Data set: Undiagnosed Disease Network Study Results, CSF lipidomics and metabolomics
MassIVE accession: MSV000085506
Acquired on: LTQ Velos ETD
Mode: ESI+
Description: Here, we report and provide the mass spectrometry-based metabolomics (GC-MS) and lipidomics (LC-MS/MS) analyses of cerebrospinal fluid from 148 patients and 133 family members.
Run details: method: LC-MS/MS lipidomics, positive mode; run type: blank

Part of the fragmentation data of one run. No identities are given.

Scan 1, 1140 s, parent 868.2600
281.1640 = 59 | 283.0278 = 49 | 343.1365 = 54 | 355.0634 = 182 | 356.1126 = 132 | 357.1205 = 453 | 358.2853 = 154 | 359.0846 = 91 | 431.0256 = 117 | 447.0714 = 89 | 448.1522 = 56 | 449.1377 = 50 | 505.2350 = 97 | 507.0743 = 145 | 521.0530 = 52 | 579.2316 = 117 | 581.2662 = 84 | 817.4321 = 76 | 818.3406 = 151 | 819.2512 = 1000 | 833.2535 = 310 | 851.9535 = 49

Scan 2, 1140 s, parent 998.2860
147.0661 = 62 | 149.0454 = 167 | 221.0840 = 84 | 223.0629 = 119 | 225.0414 = 101 | 266.9990 = 300 | 281.0510 = 403 | 285.0096 = 220 | 299.0614 = 172 | 341.0180 = 615 | 355.0702 = 1000 | 359.0287 = 268 | 371.0970 = 63 | 415.0370 = 114 | 429.0867 = 127

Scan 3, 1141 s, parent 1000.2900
147.0661 = 131 | 149.0449 = 221 | 207.0324 = 82 | 223.0635 = 195 | 225.0440 = 120 | 266.9983 = 395 | 268.9968 = 86 | 281.0508 = 433 | 282.0510 = 141 | 283.0484 = 129 | 285.0096 = 377 | 286.0114 = 130 | 299.0618 = 190 | 341.0177 = 632 | 342.0183 = 238 | 343.0149 = 279 | 355.0700 = 1000 | 356.0706 = 468 | 357.0685 = 448 | 359.0294 = 201 | 360.0268 = 137 | 361.0245 = 121

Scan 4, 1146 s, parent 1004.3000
431.1046 = 269 | 432.2022 = 207 | 433.1181 = 186 | 506.1780 = 210 | 507.0990 = 198 | 968.4808 = 346 | 969.2871 = 1000

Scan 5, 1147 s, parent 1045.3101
905.9155 = 125 | 928.6631 = 55 | 982.1144 = 52 | 985.9755 = 41 | 987.2322 = 110 | 993.9986 = 1000 | 1009.0146 = 72 | 1010.0700 = 102 | 1027.8756 = 53 | 1029.0078 = 44

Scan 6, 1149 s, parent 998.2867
147.0655 = 74 | 149.0448 = 124 | 207.0318 = 78 | 221.0842 = 72 | 223.0635 = 118 | 225.0429 = 105 | 266.9989 = 278 | 281.0510 = 368 | 285.0096 = 255 | 299.0619 = 170 | 341.0176 = 543 | 355.0699 = 1000 | 359.0279 = 236 | 415.0378 = 52 | 429.0889 = 128

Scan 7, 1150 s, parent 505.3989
97.0065 = 119 | 147.0656 = 742 | 149.0448 = 1000 | 149.0624 = 204 | 150.0435 = 145 | 151.0417 = 341 | 158.9752 = 119 | 223.0797 = 160 | 281.0506 = 687 | 282.0515 = 296 | 283.0484 = 849 | 299.0607 = 321 | 301.0590 = 285 | 328.9622 = 415 | 343.0142 = 314 | 346.9699 = 296 | 358.2304 = 123 | 371.1609 = 278 | 385.1781 = 227 | 416.0310 = 173 | 417.0328 = 721 | 488.0113 = 111

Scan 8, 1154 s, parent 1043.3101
679.5393 = 352 | 758.4626 = 330 | 854.3359 = 209 | 855.5645 = 258 | 863.2627 = 186 | 903.8295 = 238 | 911.6053 = 579 | 912.6015 = 367 | 916.1907 = 368 | 928.2797 = 783 | 958.7040 = 305 | 968.5132 = 404 | 981.5393 = 250 | 983.3022 = 253 | 984.3270 = 253 | 985.5008 = 499 | 1007.9713 = 625 | 1013.4048 = 1000 | 1023.8844 = 180 | 1025.1908 = 946 | 1025.9124 = 682 | 1026.9755 = 766

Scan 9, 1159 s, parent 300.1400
106.1457 = 100 | 108.0412 = 121 | 136.9861 = 102 | 142.0910 = 205 | 160.8252 = 129 | 192.2404 = 144 | 212.2371 = 127 | 217.9769 = 80 | 227.0412 = 159 | 240.0518 = 887 | 241.1942 = 404 | 243.0912 = 77 | 245.2054 = 220 | 254.2921 = 103 | 256.0994 = 191 | 264.9507 = 105 | 268.1180 = 357 | 281.0735 = 134 | 282.0751 = 631 | 283.1480 = 1000 | 284.7824 = 126 | 291.0673 = 546

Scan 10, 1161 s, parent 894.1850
147.0656 = 360 | 149.0447 = 590 | 167.0553 = 43 | 207.0326 = 71 | 221.0841 = 428 | 225.0430 = 73 | 239.0952 = 78 | 266.9992 = 42 | 281.0511 = 231 | 299.0608 = 86 | 326.9659 = 63 | 341.0161 = 57 | 344.9773 = 45 | 400.9843 = 192 | 415.0347 = 53 | 460.9520 = 318 | 475.0000 = 67 | 534.9700 = 478 | 594.9363 = 690 | 608.9891 = 92 | 668.9560 = 1000 | 683.0096 = 61

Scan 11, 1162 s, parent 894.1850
756.9801 = 86 | 844.9976 = 331 | 859.0128 = 1000 | 861.0531 = 131 | 876.9966 = 495

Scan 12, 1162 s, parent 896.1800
147.0657 = 467 | 149.0450 = 577 | 221.0844 = 447 | 225.0437 = 117 | 239.0955 = 95 | 281.0513 = 153 | 400.9834 = 89 | 402.9795 = 86 | 460.9510 = 159 | 461.9456 = 136 | 462.9499 = 170 | 534.9715 = 130 | 535.9692 = 129 | 536.9692 = 323 | 594.9383 = 142 | 595.9363 = 208 | 596.9344 = 760 | 609.9921 = 86 | 610.9944 = 83 | 668.9595 = 234 | 669.9604 = 319 | 670.9559 = 1000

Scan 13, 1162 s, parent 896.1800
759.0422 = 69 | 847.0313 = 332 | 861.0781 = 1000 | 863.0392 = 148 | 879.0428 = 514

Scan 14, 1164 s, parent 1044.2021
905.0972 = 139 | 992.1911 = 113 | 993.0870 = 1000 | 1008.9843 = 427

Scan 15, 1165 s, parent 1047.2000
908.0015 = 130 | 961.9957 = 51 | 996.0298 = 1000 | 1011.0595 = 134 | 1012.0433 = 343 | 1029.4834 = 40

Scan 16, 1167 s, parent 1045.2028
907.1450 = 129 | 993.5719 = 54 | 995.1465 = 1000 | 1009.8685 = 82 | 1011.0436 = 360

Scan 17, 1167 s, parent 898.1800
761.0895 = 72 | 775.0234 = 140 | 790.1447 = 76 | 791.0345 = 205 | 848.9661 = 290 | 863.0275 = 891 | 865.0313 = 140 | 879.8326 = 126 | 881.0239 = 1000 | 881.7942 = 47

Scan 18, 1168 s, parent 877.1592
475.1057 = 80 | 534.9898 = 86 | 683.0435 = 76 | 757.0808 = 197 | 759.3580 = 63 | 761.1303 = 104 | 771.0929 = 1000 | 772.1860 = 68 | 787.1227 = 743 | 789.0428 = 182 | 790.0159 = 113 | 792.2184 = 136 | 815.4871 = 69 | 817.4200 = 96 | 819.1005 = 85 | 819.9431 = 61 | 840.4151 = 53 | 841.6354 = 116 | 845.1589 = 398 | 859.3839 = 800 | 860.5396 = 200 | 861.2656 = 117

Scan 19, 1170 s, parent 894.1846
771.0247 = 196 | 786.4130 = 61 | 787.1039 = 389 | 845.0859 = 131 | 859.0254 = 329 | 861.0652 = 60 | 875.7115 = 69 | 877.0036 = 1000

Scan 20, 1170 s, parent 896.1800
772.9717 = 229 | 788.2570 = 65 | 789.1354 = 272 | 847.0427 = 132 | 861.0366 = 226 | 863.2455 = 48 | 879.0151 = 1000 | 879.8021 = 65

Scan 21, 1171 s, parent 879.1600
358.1958 = 46 | 685.0391 = 72 | 758.3020 = 50 | 759.0915 = 83 | 763.1026 = 54 | 772.1287 = 168 | 773.1439 = 955 | 786.9051 = 67 | 788.2926 = 249 | 789.1810 = 1000 | 791.1504 = 119 | 793.8159 = 53 | 795.0356 = 112 | 817.9738 = 48 | 819.3981 = 67 | 820.9830 = 65 | 822.3045 = 63 | 847.0861 = 186 | 860.5692 = 181 | 861.2870 = 760 | 862.3812 = 141 | 863.0910 = 137

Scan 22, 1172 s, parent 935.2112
267.0135 = 71 | 307.2831 = 63 | 342.2436 = 60 | 372.0126 = 71 | 381.1102 = 110 | 399.1530 = 86 | 455.0819 = 114 | 456.2258 = 135 | 489.0568 = 75 | 520.1739 = 78 | 529.1864 = 196 | 530.2437 = 236 | 603.2609 = 102 | 604.2698 = 222 | 817.1253 = 67 | 849.7458 = 80 | 875.3644 = 94 | 877.1875 = 82 | 899.2018 = 186 | 900.2513 = 1000 | 916.6846 = 79 | 917.4213 = 75

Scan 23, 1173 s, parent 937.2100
284.9331 = 162 | 340.1711 = 118 | 358.1342 = 141 | 529.9387 = 215 | 530.9601 = 212 | 532.2563 = 230 | 605.3930 = 154 | 606.6009 = 193 | 679.2943 = 162 | 756.4067 = 170 | 785.2616 = 139 | 819.5297 = 170 | 821.6547 = 152 | 847.0911 = 152 | 856.3464 = 128 | 876.7081 = 183 | 877.3695 = 120 | 879.5980 = 287 | 899.9604 = 244 | 901.4083 = 392 | 902.2505 = 1000 | 919.2732 = 413

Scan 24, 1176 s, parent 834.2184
149.0447 = 48 | 207.0323 = 77 | 223.0636 = 263 | 225.0429 = 86 | 266.9990 = 214 | 281.0510 = 463 | 285.0096 = 213 | 299.0615 = 186 | 341.0175 = 286 | 355.0699 = 1000 | 359.0282 = 135 | 371.1000 = 42 | 429.0880 = 73

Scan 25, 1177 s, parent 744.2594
237.0460 = 125 | 429.0751 = 104 | 667.0936 = 60 | 681.1719 = 1000

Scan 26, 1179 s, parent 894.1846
757.0372 = 106 | 771.1030 = 194 | 787.0312 = 326 | 845.1217 = 315 | 859.1893 = 57 | 860.6184 = 40 | 861.2828 = 142 | 875.6801 = 61 | 877.0607 = 1000

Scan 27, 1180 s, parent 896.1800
758.2827 = 56 | 759.1399 = 104 | 773.2209 = 167 | 788.4658 = 126 | 789.2369 = 243 | 811.1617 = 49 | 838.9363 = 43 | 847.1359 = 591 | 861.2721 = 183 | 863.2280 = 196 | 877.6232 = 111 | 878.4708 = 198 | 879.1758 = 1000

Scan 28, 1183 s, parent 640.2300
237.0204 = 1000 | 311.0822 = 138 | 371.0834 = 141 | 385.0643 = 64

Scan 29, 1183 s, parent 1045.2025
745.5887 = 52 | 819.1287 = 49 | 893.1423 = 90 | 907.2432 = 181 | 917.6332 = 52 | 922.6573 = 75 | 923.2751 = 137 | 930.4194 = 40 | 939.1321 = 265 | 958.3787 = 45 | 961.2678 = 197 | 962.0087 = 95 | 964.6464 = 42 | 967.7825 = 54 | 986.6276 = 134 | 988.0680 = 102 | 993.9349 = 49 | 995.2017 = 377 | 1011.0805 = 1000 | 1027.8440 = 53 | 1028.8237 = 136 | 1031.6277 = 51

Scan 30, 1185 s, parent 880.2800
281.1269 = 48 | 355.0674 = 295 | 356.0703 = 219 | 357.0551 = 283 | 373.0815 = 52 | 429.1843 = 73 | 431.0945 = 81 | 445.1733 = 61 | 447.1414 = 59 | 503.1109 = 61 | 504.1682 = 54 | 505.1046 = 108 | 577.1712 = 45 | 578.1757 = 82 | 579.1552 = 100 | 815.4062 = 62 | 817.0794 = 1000
